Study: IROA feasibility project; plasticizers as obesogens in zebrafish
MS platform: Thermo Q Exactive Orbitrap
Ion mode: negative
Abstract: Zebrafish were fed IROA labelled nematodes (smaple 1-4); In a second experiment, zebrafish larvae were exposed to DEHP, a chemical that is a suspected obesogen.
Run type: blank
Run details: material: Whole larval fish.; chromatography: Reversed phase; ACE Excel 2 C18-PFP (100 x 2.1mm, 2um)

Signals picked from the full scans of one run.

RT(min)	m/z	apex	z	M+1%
0.66	484.789	4.5e5	-	-
0.66	300.883	4.2e5	-	-
0.66	538.755	4.2e5	-	-
0.66	656.668	4.0e5	-	-
0.66	610.736	3.6e5	-	-
0.66	606.743	3.6e5	-	-
0.66	596.714	3.3e5	-	-
0.66	668.695	3.2e5	-	-
0.66	284.845	3.0e5	-	-
0.66	426.828	3.0e5	-	-
0.66	602.704	2.1e5	-	-
0.67	102.956	1.9e7	1	1
0.67	286.862	5.6e6	1	3
0.67	290.855	1.7e6	-	-
0.67	472.762	1.0e6	-	-
0.67	414.803	9.0e5	-	-
0.67	590.677	8.3e5	-	-
0.67	530.721	8.2e5	-	-
0.67	588.679	8.1e5	-	-
0.67	474.761	6.8e5	-	-
0.67	470.765	5.9e5	-	-
0.67	532.720	5.5e5	-	-
0.67	416.801	5.0e5	-	-
0.67	648.634	4.3e5	-	-
0.67	646.641	3.8e5	-	-
0.67	592.672	3.8e5	-	-
0.67	658.666	3.7e5	-	-
0.67	528.727	3.7e5	-	-
0.67	534.713	3.4e5	-	-
0.67	650.633	2.7e5	-	-
0.67	708.593	2.3e5	-	-
0.67	716.624	2.1e5	-	-
0.67	220.871	4.7e6	1	2
0.67	160.915	2.3e6	-	-
0.67	346.817	2.2e6	-	-
0.67	344.819	1.7e6	-	-
0.67	162.913	1.6e6	-	-
0.67	178.978	1.5e6	-	-
0.67	404.776	1.2e6	-	-
0.67	348.813	1.1e6	-	-
0.67	522.689	1.1e6	-	-
0.67	464.730	1.0e6	-	-
0.67	520.695	9.1e5	1	10
0.67	406.772	7.6e5	-	-
0.67	460.737	7.4e5	-	-
0.67	402.779	7.3e5	-	-
0.67	638.606	5.8e5	1	36
0.67	524.685	5.4e5	-	-
0.67	206.973	5.0e5	-	-
0.67	466.727	4.5e5	-	-
0.67	518.697	4.0e5	-	-
0.67	144.904	3.5e5	-	-
0.67	706.595	3.1e5	-	-
0.67	586.688	3.1e5	-	-
0.67	576.656	2.9e5	-	-
0.67	146.901	2.8e5	-	-
0.67	408.771	2.7e5	-	-
0.67	350.811	2.4e5	-	-
0.67	152.978	2.4e5	-	-
0.67	190.891	2.3e5	-	-
0.67	188.894	2.3e5	-	-
0.67	168.836	2.3e5	-	-
0.67	150.982	2.2e5	-	-
0.67	704.596	2.1e5	-	-
0.67	824.508	2.0e5	-	-
0.67	822.514	2.0e5	-	-
0.67	691.547	2.0e5	-	-
0.67	278.830	9.9e6	1	1
0.67	218.874	4.8e6	-	-
0.67	462.737	1.4e6	-	-
0.67	580.646	1.2e6	1	12
0.67	282.823	1.0e6	-	-
0.67	578.654	9.9e5	1	16
0.67	636.611	3.9e5	-	-
0.67	170.833	3.5e5	-	-
0.67	812.486	3.4e5	-	-
0.67	698.566	3.2e5	-	-
0.67	164.909	2.6e5	-	-
0.67	816.482	2.5e5	-	-
0.67	662.574	2.4e5	-	-
0.67	663.567	2.2e5	-	-
0.67	605.610	2.2e5	-	-
0.67	694.570	2.2e5	-	-
0.67	634.588	2.1e5	-	-
0.68	276.832	7.8e6	-	-
0.68	336.788	3.5e6	-	-
0.68	340.783	7.9e5	-	-
0.68	566.629	3.9e5	-	-
0.68	746.495	3.8e5	1	54
0.68	600.599	3.5e5	-	-
0.68	604.615	3.4e5	-	-
0.68	633.594	2.9e5	-	-
0.68	627.578	2.8e5	-	-
0.68	635.589	2.5e5	-	-
0.68	172.830	2.5e5	-	-
0.68	816.473	2.3e5	-	-
0.68	664.571	2.3e5	-	-
0.68	756.522	2.1e5	-	-
0.68	338.784	2.1e6	-	-
0.68	334.792	2.1e6	-	-
